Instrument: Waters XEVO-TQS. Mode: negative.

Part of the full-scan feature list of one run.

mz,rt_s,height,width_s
280.917,615,2.0e6,34
281.045,615,1.9e6,24
311.454,615,1.7e6,24
199.165,615,1.5e6,16
256.911,615,9.8e5,24
576.532,618,2.3e6,61
310.685,618,2.1e6,29
399.155,618,2.0e6,37
281.237,618,2.0e6,29
297.114,618,2.0e6,45
297.306,618,1.5e6,16
135.847,618,1.5e6,37
267.218,618,1.4e6,34
632.860,618,1.4e6,26
296.986,618,1.3e6,13
256.590,620,2.2e6,37
576.596,620,1.6e6,53
266.769,620,1.4e6,26
498.951,620,1.4e6,26
154.670,620,1.2e6,42
631.836,620,1.1e6,29
452.286,623,1.9e6,16
280.853,623,1.8e6,37
293.337,623,1.6e6,34
256.526,623,1.5e6,21
425.144,623,1.3e6,26
632.732,626,2.1e6,40
267.025,626,1.9e6,45
268.946,626,1.8e6,24
398.579,626,1.3e6,26
399.347,626,1.2e6,24
422.008,626,1.2e6,16
179.959,628,3.5e6,53
154.798,628,2.4e6,21
266.961,628,2.0e6,61
498.503,628,1.8e6,55
241.930,628,1.7e6,26
292.697,628,1.7e6,18
227.398,628,1.5e6,13
477.827,631,1.0e7,132
479.555,631,3.1e6,34
269.266,631,2.0e6,37
310.749,631,1.9e6,26
240.970,631,1.7e6,29
480.131,631,1.6e6,32
499.207,631,1.5e6,24
498.311,631,1.5e6,18
421.368,631,1.2e6,26
179.895,634,2.7e6,74
252.877,634,2.3e6,74
575.956,634,1.9e6,11
480.707,634,1.8e6,37
281.430,634,1.6e6,18
425.080,634,1.5e6,32
59.850,634,1.1e6,37
339.237,636,2.8e6,24
179.703,636,2.5e6,29
632.604,636,1.9e6,69
421.880,636,1.6e6,40
280.981,636,1.4e6,21
477.635,639,5.4e6,100
479.619,639,3.6e6,47
576.148,639,3.3e6,71
452.030,639,2.7e6,61
116.576,639,2.7e6,74
498.375,639,2.5e6,97
498.567,639,2.2e6,95
576.404,639,2.2e6,42
157.103,639,1.9e6,18
267.089,639,1.9e6,53
632.796,639,1.6e6,32
308.893,639,1.4e6,34
421.816,639,1.3e6,16
268.690,639,9.9e5,24
498.631,641,4.0e6,21
156.911,641,3.6e6,16
452.478,641,3.0e6,66
498.951,641,2.9e6,29
284.246,641,2.7e6,113
498.759,641,2.6e6,58
498.823,641,2.3e6,92
480.515,641,2.2e6,42
452.606,641,2.2e6,34
422.072,641,1.8e6,21
252.813,641,1.8e6,69
196.668,641,1.6e6,24
422.392,641,1.3e6,24
242.186,641,1.2e6,40
499.015,644,2.6e6,40
420.855,644,2.4e6,92
325.473,644,1.9e6,47
118.497,644,1.8e6,16
576.340,644,1.4e6,69
397.490,644,1.3e6,40
281.109,644,1.1e6,24
451.518,647,5.5e6,37
180.279,647,2.7e6,90
425.336,647,2.5e6,45
632.156,647,2.0e6,45
425.016,647,1.6e6,21
